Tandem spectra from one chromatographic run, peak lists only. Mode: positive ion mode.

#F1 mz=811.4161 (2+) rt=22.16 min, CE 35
665.9725 | 148 / 680.0920 | 831 / 680.8721 | 151 / 722.6062 | 204 / 736.2935 | 851
737.0414 | 999 / 788.1556 | 333 / 793.1743 | 163 / 1164.5714 | 283 / 1165.6068 | 174

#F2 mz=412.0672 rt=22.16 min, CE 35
208.9327 | 122 / 282.9757 | 999 / 337.0105 | 96 / 343.9674 | 41

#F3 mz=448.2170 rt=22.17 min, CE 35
195.0812 | 999 / 196.1205 | 334 / 236.2886 | 367 / 343.9376 | 88 / 367.0590 | 242
412.1538 | 134 / 420.2368 | 144 / 430.3165 | 342 / 431.9845 | 178 / 433.0348 | 130

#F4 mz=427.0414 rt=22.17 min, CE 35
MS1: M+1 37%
278.1942 | 266 / 311.1204 | 36 / 340.8911 | 38 / 350.9696 | 60 / 383.1354 | 65
394.9440 | 78 / 408.3070 | 45 / 409.1903 | 115 / 410.9444 | 999 / 412.0344 | 186

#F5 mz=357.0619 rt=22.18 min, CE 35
325.1165 | 105 / 339.0872 | 999 / 341.0026 | 144

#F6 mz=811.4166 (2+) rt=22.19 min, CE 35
665.9554 | 188 / 680.0705 | 723 / 681.0367 | 159 / 722.6456 | 238 / 736.3536 | 999
737.0500 | 815 / 788.0877 | 275 / 1065.5212 | 125 / 1164.5548 | 199 / 1165.5996 | 178

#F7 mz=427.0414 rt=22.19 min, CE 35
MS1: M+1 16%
278.1938 | 249 / 310.1178 | 45 / 366.0570 | 44 / 367.0741 | 44 / 380.8554 | 57
383.0427 | 51 / 395.0698 | 56 / 409.1016 | 75 / 410.9431 | 999 / 412.0356 | 143

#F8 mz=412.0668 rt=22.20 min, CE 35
208.9866 | 114 / 265.9225 | 41 / 283.0138 | 999 / 336.9301 | 119 / 339.0514 | 30
344.0227 | 45

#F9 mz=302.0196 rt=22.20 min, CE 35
260.7963 | 999 / 278.1348 | 32 / 278.8581 | 191

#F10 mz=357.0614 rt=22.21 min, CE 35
325.0766 | 103 / 339.0374 | 999 / 340.9873 | 135

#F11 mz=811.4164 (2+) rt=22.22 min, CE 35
666.1229 | 114 / 680.0540 | 455 / 681.0067 | 94 / 722.6838 | 116 / 736.6085 | 999
737.5102 | 200 / 787.9055 | 97 / 788.5777 | 97 / 1164.5305 | 178 / 1165.5156 | 86

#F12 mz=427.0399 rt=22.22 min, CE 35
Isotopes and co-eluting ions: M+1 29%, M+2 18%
278.1483 | 141 / 279.2131 | 31 / 297.1218 | 33 / 395.0526 | 83 / 397.2047 | 36
408.0702 | 74 / 409.0990 | 81 / 410.8191 | 999 / 411.9831 | 131

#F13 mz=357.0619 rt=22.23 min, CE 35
325.1068 | 108 / 339.0616 | 999 / 340.9182 | 134

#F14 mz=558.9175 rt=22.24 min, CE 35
456.3434 | 84 / 462.4741 | 882 / 465.5403 | 74 / 466.2177 | 83 / 470.9627 | 75
471.7915 | 999 / 503.3653 | 169 / 544.0225 | 70 / 546.4202 | 97 / 547.0887 | 191

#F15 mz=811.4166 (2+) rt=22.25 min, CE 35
680.0665 | 473 / 681.0070 | 115 / 723.0047 | 93 / 736.6109 | 999 / 737.5152 | 213
788.0926 | 186 / 793.2986 | 85 / 1065.5442 | 80 / 1164.5104 | 179 / 1165.5173 | 84

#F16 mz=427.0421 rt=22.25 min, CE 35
278.0774 | 120 / 380.8819 | 58 / 383.0793 | 56 / 395.0379 | 37 / 395.9693 | 50
408.3647 | 79 / 409.1834 | 99 / 410.2278 | 77 / 411.0010 | 999 / 412.0357 | 205

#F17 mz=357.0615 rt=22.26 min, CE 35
325.0119 | 117 / 339.0486 | 999 / 341.0696 | 140

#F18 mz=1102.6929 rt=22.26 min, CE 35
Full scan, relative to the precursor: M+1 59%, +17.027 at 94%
485.2374 | 178 / 486.2341 | 213 / 647.2422 | 323 / 648.1987 | 424 / 665.2408 | 999
666.2727 | 987 / 892.6027 | 117 / 1044.5083 | 251 / 1083.6429 | 123 / 1084.5747 | 511

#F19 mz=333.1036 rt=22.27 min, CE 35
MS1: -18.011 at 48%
250.1129 | 401 / 287.1505 | 833 / 305.0596 | 330 / 305.9228 | 249 / 308.0702 | 908
311.8870 | 253 / 315.3291 | 534 / 317.0265 | 469 / 317.9458 | 999 / 325.0937 | 188

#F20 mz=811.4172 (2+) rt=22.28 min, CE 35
665.8550 | 88 / 666.5486 | 75 / 679.8140 | 224 / 680.5044 | 302 / 722.6976 | 137
736.6013 | 999 / 737.5329 | 155 / 788.5941 | 123 / 1164.4620 | 167 / 1165.5331 | 114

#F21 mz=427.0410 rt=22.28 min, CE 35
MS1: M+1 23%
278.0269 | 144 / 279.1147 | 51 / 315.0895 | 43 / 380.9233 | 57 / 383.3151 | 51
385.8209 | 55 / 395.1172 | 83 / 408.9665 | 66 / 410.8602 | 999 / 412.1107 | 202

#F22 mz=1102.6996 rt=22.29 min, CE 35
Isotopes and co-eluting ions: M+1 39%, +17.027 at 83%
339.2704 | 90 / 485.4868 | 162 / 486.3547 | 232 / 608.3518 | 91 / 647.3526 | 232
648.2988 | 230 / 665.2587 | 758 / 666.2410 | 999 / 1044.4916 | 238 / 1084.5669 | 397

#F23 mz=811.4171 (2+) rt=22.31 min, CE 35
666.6080 | 137 / 680.0742 | 766 / 722.6485 | 212 / 736.2996 | 945 / 737.0155 | 999
788.1514 | 346 / 793.2430 | 135 / 1065.4689 | 142 / 1164.5283 | 246 / 1165.5203 | 208

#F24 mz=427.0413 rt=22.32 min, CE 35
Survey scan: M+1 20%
278.1404 | 134 / 279.0099 | 66 / 383.0869 | 31 / 395.0230 | 44 / 396.3133 | 33
409.1790 | 100 / 410.8961 | 999 / 411.8899 | 148

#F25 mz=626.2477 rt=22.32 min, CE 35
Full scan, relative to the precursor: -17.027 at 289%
219.1953 | 152 / 381.3410 | 107 / 395.2033 | 128 / 413.2939 | 604 / 414.3016 | 182
415.2476 | 99 / 590.7493 | 135 / 593.3667 | 133 / 607.2768 | 999 / 608.3429 | 562

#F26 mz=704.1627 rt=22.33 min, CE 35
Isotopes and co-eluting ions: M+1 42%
515.7578 | 284 / 541.6925 | 347 / 605.3688 | 195 / 614.1633 | 162 / 648.8945 | 394
654.4071 | 208 / 657.8306 | 999 / 660.0869 | 289 / 671.1725 | 328 / 686.2567 | 276

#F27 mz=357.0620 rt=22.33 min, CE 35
325.0700 | 99 / 339.0481 | 999 / 341.0135 | 147

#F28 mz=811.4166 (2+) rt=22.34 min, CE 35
666.0245 | 135 / 679.8228 | 272 / 680.5397 | 320 / 722.6923 | 124 / 736.6229 | 999
737.5322 | 159 / 787.9199 | 90 / 788.5585 | 112 / 1164.5229 | 164 / 1165.4879 | 112

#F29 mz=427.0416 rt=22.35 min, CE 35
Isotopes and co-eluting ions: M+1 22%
278.1409 | 167 / 366.1000 | 54 / 380.9370 | 37 / 395.1918 | 59 / 396.1637 | 39
397.1441 | 40 / 408.2973 | 165 / 409.2437 | 99 / 410.8736 | 999 / 411.9601 | 292

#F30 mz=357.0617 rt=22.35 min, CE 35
325.0824 | 109 / 339.1053 | 999 / 341.0032 | 141

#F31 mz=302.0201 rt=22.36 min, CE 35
244.1219 | 32 / 258.9821 | 30 / 260.2415 | 85 / 260.8543 | 999 / 278.7859 | 263
283.2658 | 56

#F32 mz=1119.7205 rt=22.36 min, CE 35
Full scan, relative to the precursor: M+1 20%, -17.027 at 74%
575.8033 | 374 / 680.5214 | 229 / 697.4014 | 314 / 783.1864 | 999 / 857.1825 | 295
925.4087 | 231 / 956.8187 | 690 / 962.4163 | 579 / 1107.3618 | 256

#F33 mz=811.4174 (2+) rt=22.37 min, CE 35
680.0665 | 489 / 681.0512 | 99 / 723.0906 | 102 / 736.6096 | 999 / 737.4600 | 169
787.8076 | 82 / 788.5468 | 127 / 793.1147 | 96 / 1164.4771 | 179 / 1165.5198 | 108

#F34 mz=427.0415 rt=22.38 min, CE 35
278.0471 | 133 / 366.1249 | 69 / 380.9554 | 37 / 383.1389 | 60 / 391.0204 | 41
394.9679 | 57 / 409.1374 | 55 / 410.9299 | 999 / 412.0885 | 158 / 413.3226 | 31

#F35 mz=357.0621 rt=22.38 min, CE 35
325.1374 | 108 / 339.0576 | 999 / 340.9267 | 130

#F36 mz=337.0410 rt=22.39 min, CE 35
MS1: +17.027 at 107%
105.0499 | 111 / 122.9947 | 703 / 144.0511 | 111 / 213.0758 | 102 / 215.1109 | 140
230.9458 | 92 / 253.0847 | 999 / 301.0065 | 155 / 318.9561 | 294 / 320.8964 | 701

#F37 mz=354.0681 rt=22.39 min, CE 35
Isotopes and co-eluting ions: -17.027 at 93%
278.9354 | 41 / 293.9457 | 51 / 322.9564 | 31 / 335.1822 | 46 / 337.1012 | 56
337.9761 | 999 / 339.0677 | 284

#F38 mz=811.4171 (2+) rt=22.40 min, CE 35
680.1057 | 812 / 681.0170 | 145 / 722.6442 | 201 / 736.3928 | 999 / 737.0616 | 777
788.0971 | 260 / 1065.5244 | 114 / 1164.5488 | 255 / 1165.5426 | 157 / 1221.5928 | 110

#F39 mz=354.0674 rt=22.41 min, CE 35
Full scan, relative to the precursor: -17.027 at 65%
335.7256 | 59 / 336.9282 | 70 / 337.9601 | 999 / 339.0616 | 191

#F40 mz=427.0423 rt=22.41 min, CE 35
278.1452 | 176 / 279.2434 | 42 / 352.1837 | 49 / 383.0427 | 44 / 390.7524 | 74
395.1423 | 108 / 408.2469 | 46 / 409.3007 | 111 / 410.9023 | 999 / 412.0957 | 88

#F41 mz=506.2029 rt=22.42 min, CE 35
145.0074 | 66 / 177.0693 | 999 / 321.0677 | 34 / 339.0538 | 50 / 344.1002 | 856
474.0252 | 39 / 488.1746 | 38

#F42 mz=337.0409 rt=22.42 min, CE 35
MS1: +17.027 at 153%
105.0165 | 126 / 123.0577 | 739 / 143.9902 | 84 / 214.9497 | 202 / 231.0100 | 97
253.0820 | 999 / 261.0099 | 104 / 301.0320 | 186 / 319.0931 | 331 / 320.9100 | 540

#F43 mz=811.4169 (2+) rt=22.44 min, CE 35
666.0637 | 199 / 680.1424 | 737 / 680.9578 | 197 / 722.6958 | 208 / 736.3680 | 999
737.0106 | 949 / 788.5994 | 222 / 793.2177 | 166 / 1164.5516 | 217 / 1165.5017 | 162

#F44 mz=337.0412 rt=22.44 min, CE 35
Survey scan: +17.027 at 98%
105.0248 | 118 / 123.0806 | 760 / 144.0609 | 106 / 213.0991 | 97 / 215.0213 | 198
253.0654 | 999 / 260.9753 | 94 / 301.0993 | 191 / 319.1519 | 296 / 320.9757 | 800

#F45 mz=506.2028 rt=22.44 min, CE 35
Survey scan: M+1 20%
145.1069 | 50 / 177.1111 | 999 / 321.1155 | 52 / 339.1655 | 51 / 344.1432 | 934
378.0899 | 41 / 474.0764 | 37 / 488.1065 | 40 / 491.0368 | 30

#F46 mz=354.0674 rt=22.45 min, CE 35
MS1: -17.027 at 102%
278.9316 | 50 / 294.0373 | 47 / 336.0847 | 106 / 337.1035 | 38 / 337.9292 | 999
338.9565 | 301

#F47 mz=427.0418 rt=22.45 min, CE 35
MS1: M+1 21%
278.1180 | 119 / 353.7745 | 34 / 383.1817 | 35 / 394.9390 | 39 / 396.1460 | 49
397.1419 | 38 / 408.4785 | 46 / 409.2196 | 84 / 410.9942 | 999 / 412.0608 | 109

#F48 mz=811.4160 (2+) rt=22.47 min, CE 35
666.0946 | 107 / 679.7916 | 278 / 680.5295 | 270 / 736.5690 | 999 / 737.5021 | 152
787.9253 | 105 / 788.7428 | 134 / 793.1896 | 80 / 1164.5261 | 173 / 1165.5435 | 97

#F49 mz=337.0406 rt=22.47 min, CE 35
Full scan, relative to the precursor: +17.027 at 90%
105.0690 | 77 / 122.9792 | 400 / 213.0493 | 69 / 215.0634 | 70 / 253.0894 | 486
261.0298 | 59 / 301.0997 | 128 / 319.0423 | 186 / 320.9467 | 999 / 321.9780 | 96

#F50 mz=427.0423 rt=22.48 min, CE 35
278.2175 | 209 / 296.7678 | 42 / 308.0834 | 64 / 380.8882 | 46 / 391.2021 | 45
395.1319 | 71 / 408.3441 | 55 / 409.2776 | 45 / 410.9714 | 999 / 412.1663 | 165

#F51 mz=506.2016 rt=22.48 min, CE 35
177.0389 | 752 / 307.9489 | 47 / 321.0585 | 81 / 339.1088 | 52 / 344.1044 | 999
416.0880 | 57 / 474.1615 | 155 / 488.0246 | 153 / 489.0064 | 72 / 490.0566 | 50

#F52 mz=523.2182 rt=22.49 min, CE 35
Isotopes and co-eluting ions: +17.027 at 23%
219.1872 | 480 / 295.2974 | 294 / 357.0069 | 827 / 360.7390 | 555 / 376.2132 | 313
477.0307 | 650 / 486.8521 | 412 / 505.1260 | 999 / 505.9269 | 266 / 507.0419 | 261

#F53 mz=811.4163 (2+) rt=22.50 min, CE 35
666.5224 | 136 / 679.8408 | 457 / 680.5269 | 499 / 722.6644 | 198 / 736.3892 | 999
737.0452 | 853 / 788.1069 | 292 / 793.3779 | 174 / 1164.5581 | 276 / 1165.5508 | 172

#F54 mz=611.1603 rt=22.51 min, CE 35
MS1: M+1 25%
195.0786 | 138 / 287.1772 | 115 / 366.3413 | 118 / 397.2587 | 433 / 398.2697 | 999
437.1572 | 133 / 448.2758 | 409 / 449.2271 | 943 / 450.1795 | 123 / 578.2734 | 309

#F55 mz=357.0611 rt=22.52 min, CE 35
325.0702 | 104 / 339.0492 | 999 / 340.9899 | 139

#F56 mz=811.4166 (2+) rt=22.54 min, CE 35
666.0459 | 195 / 679.8484 | 396 / 680.5295 | 486 / 722.6645 | 189 / 736.2965 | 880
737.0296 | 999 / 788.1409 | 297 / 1065.4900 | 113 / 1164.5162 | 212 / 1165.5496 | 139

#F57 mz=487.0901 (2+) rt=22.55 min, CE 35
287.0438 | 999 / 361.0024 | 63 / 406.1158 | 159 / 471.9736 | 73 / 507.0943 | 131
520.9926 | 202 / 522.9923 | 119 / 525.0424 | 204 / 647.0447 | 98 / 811.0506 | 165

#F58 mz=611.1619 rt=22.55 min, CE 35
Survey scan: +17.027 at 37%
195.0750 | 147 / 366.2472 | 122 / 397.2358 | 433 / 398.2846 | 954 / 399.2617 | 135
437.1947 | 129 / 448.2064 | 420 / 449.2208 | 999 / 450.3051 | 128 / 578.2773 | 319

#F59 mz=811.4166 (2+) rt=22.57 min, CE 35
666.1143 | 185 / 680.0671 | 760 / 681.0083 | 128 / 722.5820 | 204 / 736.3941 | 999
737.0527 | 792 / 788.1219 | 292 / 1065.4902 | 119 / 1164.5447 | 284 / 1165.5376 | 149

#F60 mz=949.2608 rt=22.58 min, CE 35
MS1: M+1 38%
338.8522 | 431 / 439.1061 | 593 / 786.6756 | 999 / 834.0639 | 604 / 904.7762 | 621
905.8531 | 994 / 909.5551 | 538 / 918.7850 | 985 / 919.5522 | 715 / 930.2571 | 543

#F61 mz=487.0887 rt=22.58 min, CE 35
147.0491 | 39 / 287.0736 | 999 / 324.1172 | 40 / 361.0456 | 51 / 396.9597 | 58
405.8947 | 187 / 441.0763 | 40 / 455.9001 | 49 / 471.8939 | 108 / 472.9604 | 40

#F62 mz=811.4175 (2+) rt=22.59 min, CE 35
666.1042 | 105 / 680.0756 | 412 / 681.0699 | 93 / 722.4140 | 90 / 736.5947 | 999
737.5532 | 137 / 787.8580 | 108 / 788.5590 | 119 / 1164.5698 | 152 / 1165.5649 | 94

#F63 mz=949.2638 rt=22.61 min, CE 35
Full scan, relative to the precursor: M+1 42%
287.0986 | 542 / 547.5439 | 400 / 615.5804 | 539 / 624.6271 | 567 / 739.9929 | 366
904.9854 | 395 / 906.0244 | 596 / 919.7788 | 999 / 931.0258 | 615 / 941.5090 | 691

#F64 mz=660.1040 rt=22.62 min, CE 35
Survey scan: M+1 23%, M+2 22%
219.1209 | 161 / 348.0593 | 37 / 428.0346 | 119 / 530.9576 | 999 / 585.0236 | 100

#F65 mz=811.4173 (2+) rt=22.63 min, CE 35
680.0847 | 506 / 681.0583 | 118 / 722.6121 | 103 / 736.5884 | 999 / 737.5244 | 232
787.8329 | 100 / 788.4753 | 100 / 1065.4430 | 94 / 1164.5400 | 189 / 1165.5432 | 97

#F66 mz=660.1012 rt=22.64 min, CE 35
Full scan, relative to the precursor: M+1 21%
219.0580 | 142 / 348.1450 | 34 / 427.9586 | 112 / 531.0165 | 999 / 584.9922 | 84

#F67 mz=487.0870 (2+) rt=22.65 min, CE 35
287.1003 | 999 / 397.0284 | 147 / 406.0931 | 145 / 471.8440 | 121 / 506.1753 | 61
507.0921 | 154 / 520.9227 | 204 / 523.0130 | 79 / 525.0673 | 132 / 810.9742 | 186

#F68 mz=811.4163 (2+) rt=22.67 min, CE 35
666.1296 | 134 / 679.7800 | 237 / 680.5214 | 293 / 722.7456 | 127 / 736.5878 | 999
737.5081 | 197 / 787.8603 | 100 / 788.6114 | 93 / 1164.5421 | 122 / 1165.5251 | 118

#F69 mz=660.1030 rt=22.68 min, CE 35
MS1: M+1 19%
219.1285 | 142 / 348.2070 | 34 / 428.0412 | 118 / 531.0038 | 999 / 585.0165 | 95

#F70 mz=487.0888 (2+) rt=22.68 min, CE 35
287.0833 | 999 / 397.0967 | 121 / 406.0477 | 139 / 471.8730 | 105 / 507.0814 | 132
520.8806 | 147 / 522.8912 | 94 / 524.0544 | 60 / 525.1110 | 166 / 810.9526 | 157

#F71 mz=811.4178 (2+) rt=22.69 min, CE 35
666.1522 | 144 / 680.1223 | 474 / 681.0176 | 107 / 722.6534 | 149 / 736.5975 | 999
737.5749 | 176 / 788.0854 | 195 / 1065.5469 | 77 / 1164.5303 | 140 / 1165.5339 | 115

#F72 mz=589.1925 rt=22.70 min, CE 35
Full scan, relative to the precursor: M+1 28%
311.1650 | 384 / 323.1260 | 462 / 335.2211 | 136 / 347.1765 | 84 / 401.1628 | 120
419.1550 | 82 / 505.1915 | 100 / 523.1231 | 250 / 541.0602 | 261 / 559.0175 | 999

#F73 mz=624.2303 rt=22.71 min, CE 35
311.2032 | 114 / 323.1398 | 114 / 340.9229 | 48 / 505.1654 | 46 / 523.0953 | 151
541.1638 | 202 / 559.0345 | 803 / 588.8317 | 999

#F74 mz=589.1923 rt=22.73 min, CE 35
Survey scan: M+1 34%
311.1570 | 400 / 323.1183 | 448 / 335.2688 | 98 / 347.1918 | 94 / 377.0608 | 75
401.1807 | 119 / 505.0533 | 119 / 523.1095 | 246 / 541.1315 | 261 / 559.0488 | 999

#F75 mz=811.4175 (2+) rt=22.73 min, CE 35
666.0923 | 134 / 679.9026 | 340 / 680.5383 | 259 / 722.6821 | 142 / 736.6080 | 999
737.5170 | 202 / 788.1667 | 215 / 793.1531 | 87 / 1164.5435 | 178 / 1165.6014 | 102

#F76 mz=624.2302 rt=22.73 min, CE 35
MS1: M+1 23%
311.1929 | 157 / 323.1052 | 125 / 325.2850 | 32 / 340.8807 | 40 / 504.9865 | 38
523.1729 | 187 / 541.0728 | 201 / 559.0721 | 834 / 588.3157 | 136 / 588.9564 | 999

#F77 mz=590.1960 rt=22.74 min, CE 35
311.1664 | 356 / 312.2264 | 123 / 323.1214 | 382 / 324.1730 | 83 / 424.0726 | 103
523.1144 | 150 / 541.0620 | 203 / 559.0423 | 999 / 560.1052 | 309 / 575.0753 | 157

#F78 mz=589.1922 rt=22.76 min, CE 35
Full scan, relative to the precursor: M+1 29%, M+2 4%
311.1456 | 373 / 323.1020 | 471 / 335.2181 | 88 / 347.1451 | 94 / 377.0798 | 69
401.2918 | 109 / 505.1558 | 116 / 523.0932 | 228 / 541.1463 | 252 / 559.0579 | 999

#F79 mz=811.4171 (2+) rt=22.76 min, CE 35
666.5580 | 110 / 680.0770 | 565 / 681.0110 | 124 / 722.7380 | 145 / 736.5776 | 999
737.5410 | 262 / 788.1027 | 194 / 801.8044 | 97 / 1164.5259 | 169 / 1165.5867 | 114

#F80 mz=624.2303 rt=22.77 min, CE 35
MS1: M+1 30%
311.1928 | 171 / 323.1969 | 106 / 341.1839 | 43 / 401.1616 | 32 / 411.2964 | 32
505.1769 | 31 / 523.0232 | 156 / 541.0080 | 187 / 559.0518 | 846 / 588.8857 | 999

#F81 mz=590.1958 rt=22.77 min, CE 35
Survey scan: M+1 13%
311.2458 | 284 / 312.2408 | 190 / 323.0611 | 498 / 424.0576 | 202 / 523.1983 | 208
541.0174 | 245 / 542.1814 | 195 / 559.0311 | 999 / 560.0375 | 819 / 575.0992 | 355

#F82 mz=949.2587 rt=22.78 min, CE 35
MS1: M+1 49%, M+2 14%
339.1405 | 407 / 592.9512 | 693 / 625.1320 | 456 / 786.2283 | 433 / 787.0496 | 586
834.6138 | 270 / 905.2087 | 999 / 919.4935 | 362 / 926.6995 | 763 / 930.3790 | 415

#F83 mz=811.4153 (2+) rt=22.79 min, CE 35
666.0986 | 255 / 679.8312 | 522 / 680.5655 | 556 / 722.6489 | 201 / 736.3464 | 999
736.9543 | 724 / 737.5633 | 298 / 788.0924 | 348 / 1164.6119 | 298 / 1165.5898 | 171

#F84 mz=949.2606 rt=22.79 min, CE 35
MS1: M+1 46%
354.2987 | 397 / 592.9475 | 448 / 594.3146 | 460 / 864.8362 | 599 / 900.0305 | 323
905.2203 | 394 / 908.1012 | 999 / 918.6602 | 689 / 919.5109 | 962 / 931.1251 | 996

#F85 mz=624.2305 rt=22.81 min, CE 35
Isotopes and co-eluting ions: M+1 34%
311.2100 | 125 / 323.1926 | 99 / 348.0169 | 109 / 411.2285 | 131 / 523.1292 | 151
541.0362 | 160 / 558.3854 | 136 / 559.1411 | 733 / 588.8279 | 999 / 607.2967 | 51

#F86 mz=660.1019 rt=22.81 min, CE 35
219.1775 | 127 / 427.9406 | 56 / 531.0077 | 999 / 585.0447 | 117

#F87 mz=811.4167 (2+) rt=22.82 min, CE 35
666.0638 | 225 / 679.7655 | 417 / 680.5240 | 510 / 722.5583 | 176 / 736.3182 | 882
737.0856 | 999 / 788.0910 | 300 / 1164.4690 | 270 / 1165.5182 | 193 / 1221.5625 | 130

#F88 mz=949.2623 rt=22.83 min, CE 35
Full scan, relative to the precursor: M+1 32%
287.1287 | 391 / 625.3906 | 388 / 722.5552 | 323 / 726.8677 | 281 / 749.8826 | 335
786.8284 | 352 / 804.4789 | 340 / 843.3823 | 469 / 906.5250 | 360 / 919.4412 | 999

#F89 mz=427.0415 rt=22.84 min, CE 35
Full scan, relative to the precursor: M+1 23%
278.0869 | 81 / 367.3197 | 37 / 380.9490 | 46 / 383.0998 | 68 / 395.0699 | 64
408.1233 | 41 / 409.1488 | 87 / 410.3909 | 205 / 411.0004 | 999 / 411.9882 | 153

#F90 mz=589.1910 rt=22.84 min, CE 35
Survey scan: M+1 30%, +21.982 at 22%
311.0765 | 425 / 323.1257 | 324 / 335.1969 | 152 / 353.0216 | 240 / 505.1511 | 343
523.1584 | 294 / 541.2001 | 377 / 558.4924 | 354 / 559.2735 | 999 / 575.1149 | 461

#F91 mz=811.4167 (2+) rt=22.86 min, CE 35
666.1076 | 186 / 680.0807 | 846 / 722.6647 | 208 / 736.3242 | 880 / 737.0136 | 999
787.8836 | 187 / 788.5838 | 166 / 1065.4851 | 134 / 1164.5326 | 301 / 1165.5403 | 155

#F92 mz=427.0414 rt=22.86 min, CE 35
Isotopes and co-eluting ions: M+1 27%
278.1772 | 223 / 366.1557 | 59 / 383.1477 | 49 / 395.0019 | 115 / 396.1913 | 73
408.1758 | 53 / 409.1704 | 86 / 410.4315 | 227 / 411.1411 | 999 / 412.0416 | 231

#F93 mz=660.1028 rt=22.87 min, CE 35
219.0735 | 160 / 427.9505 | 56 / 531.0331 | 999 / 585.0238 | 118

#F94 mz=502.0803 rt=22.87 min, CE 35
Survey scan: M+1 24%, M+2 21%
413.0310 | 999

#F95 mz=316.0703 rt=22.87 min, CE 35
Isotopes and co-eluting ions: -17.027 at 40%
160.1150 | 82 / 162.0994 | 268 / 208.9101 | 321 / 225.8802 | 999 / 226.9395 | 443
260.9745 | 334 / 273.2201 | 119 / 275.0207 | 251 / 287.8619 | 63 / 297.9429 | 90

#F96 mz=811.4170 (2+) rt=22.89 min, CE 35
666.6064 | 72 / 680.1055 | 470 / 722.6130 | 121 / 736.6167 | 999 / 737.5418 | 149
788.0939 | 160 / 793.6376 | 84 / 1065.5487 | 69 / 1164.5552 | 148 / 1165.5107 | 88

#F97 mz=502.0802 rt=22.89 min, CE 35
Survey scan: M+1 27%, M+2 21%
413.0056 | 999

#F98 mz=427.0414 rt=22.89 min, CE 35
278.0054 | 187 / 355.2379 | 46 / 366.4014 | 63 / 381.3484 | 43 / 384.0050 | 40
395.0236 | 98 / 396.0631 | 52 / 408.8344 | 129 / 410.9372 | 999 / 412.0223 | 249

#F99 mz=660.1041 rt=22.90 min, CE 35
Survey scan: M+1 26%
219.1358 | 152 / 428.0016 | 54 / 530.9747 | 999 / 585.1790 | 103

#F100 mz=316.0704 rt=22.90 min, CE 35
162.1627 | 188 / 209.0713 | 380 / 225.9499 | 999 / 226.9125 | 490 / 260.9675 | 617
273.0892 | 150 / 274.9557 | 443 / 298.0716 | 168 / 299.0093 | 83 / 308.8575 | 67

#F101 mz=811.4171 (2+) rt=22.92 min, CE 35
666.0707 | 122 / 679.7990 | 290 / 680.5677 | 299 / 722.6574 | 128 / 736.5934 | 999
737.5220 | 144 / 788.1294 | 180 / 1065.5029 | 83 / 1164.5356 | 161 / 1165.5178 | 108

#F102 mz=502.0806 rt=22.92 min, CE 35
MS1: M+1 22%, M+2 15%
413.0675 | 999

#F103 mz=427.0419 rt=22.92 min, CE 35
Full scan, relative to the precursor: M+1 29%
278.1574 | 179 / 310.2287 | 34 / 380.9888 | 60 / 395.1284 | 102 / 408.7809 | 64
409.9510 | 76 / 411.1014 | 999 / 412.0118 | 124

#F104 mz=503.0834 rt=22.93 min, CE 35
413.0702 | 283 / 414.0331 | 999

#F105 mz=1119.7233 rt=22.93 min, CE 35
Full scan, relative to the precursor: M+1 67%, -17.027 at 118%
360.8881 | 422 / 657.3380 | 221 / 735.6357 | 316 / 810.4578 | 308 / 939.3104 | 449
961.7397 | 168 / 995.2971 | 225 / 1079.6069 | 999 / 1101.3413 | 182 / 1106.9746 | 537

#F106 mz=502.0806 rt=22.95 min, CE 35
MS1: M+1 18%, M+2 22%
413.0431 | 999

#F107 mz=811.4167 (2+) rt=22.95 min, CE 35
665.8873 | 89 / 680.0711 | 522 / 681.0131 | 104 / 723.1020 | 95 / 736.5910 | 999
737.5064 | 194 / 788.1179 | 158 / 1065.4875 | 86 / 1164.5210 | 176 / 1165.5330 | 83

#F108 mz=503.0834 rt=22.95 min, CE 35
413.0016 | 256 / 413.9684 | 999

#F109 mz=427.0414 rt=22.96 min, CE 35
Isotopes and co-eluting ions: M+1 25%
278.1170 | 128 / 353.0333 | 62 / 380.3375 | 32 / 383.2086 | 37 / 391.2564 | 35
396.1490 | 79 / 408.3893 | 50 / 409.2035 | 93 / 410.9416 | 999 / 412.0528 | 243

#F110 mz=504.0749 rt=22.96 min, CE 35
413.0308 | 273 / 414.9709 | 999

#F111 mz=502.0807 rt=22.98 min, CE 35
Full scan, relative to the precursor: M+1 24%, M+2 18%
413.0049 | 999

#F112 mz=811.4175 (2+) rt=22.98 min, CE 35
666.0688 | 118 / 679.8491 | 310 / 680.5459 | 291 / 723.0809 | 89 / 736.5962 | 999
737.4901 | 162 / 788.1343 | 179 / 1065.4756 | 80 / 1164.5179 | 167 / 1165.5454 | 107

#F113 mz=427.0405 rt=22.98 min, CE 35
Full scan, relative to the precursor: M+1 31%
278.2196 | 146 / 321.9111 | 38 / 366.1036 | 39 / 381.1331 | 45 / 383.1065 | 50
394.8839 | 44 / 408.7732 | 68 / 409.4285 | 46 / 410.9586 | 999 / 412.0019 | 164

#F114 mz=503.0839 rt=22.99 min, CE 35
323.2256 | 36 / 413.0487 | 281 / 414.0479 | 999

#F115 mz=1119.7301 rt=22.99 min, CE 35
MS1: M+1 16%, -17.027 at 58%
423.9800 | 83 / 730.2966 | 76 / 904.4160 | 156 / 957.4677 | 155 / 1089.1218 | 279
1104.2422 | 999

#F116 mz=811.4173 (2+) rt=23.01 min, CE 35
680.0747 | 799 / 680.9692 | 154 / 722.6205 | 212 / 736.3089 | 999 / 736.9107 | 816
737.5783 | 331 / 788.1307 | 342 / 801.8074 | 151 / 1164.5162 | 288 / 1165.5685 | 196

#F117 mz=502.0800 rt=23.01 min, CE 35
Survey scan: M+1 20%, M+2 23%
413.0276 | 999

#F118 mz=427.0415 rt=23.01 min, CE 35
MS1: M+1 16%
278.1987 | 95 / 351.2939 | 34 / 380.9771 | 42 / 384.9897 | 40 / 390.9271 | 41
394.9262 | 91 / 409.0270 | 72 / 410.9525 | 999 / 411.9373 | 232

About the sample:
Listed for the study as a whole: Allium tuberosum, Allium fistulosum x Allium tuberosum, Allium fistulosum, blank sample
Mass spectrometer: LTQ-FT (Thermo Fisher Scientific)
Sample: organism: Allium fistulosum; cultivar: Nissatonegi; tissue: leaf
Data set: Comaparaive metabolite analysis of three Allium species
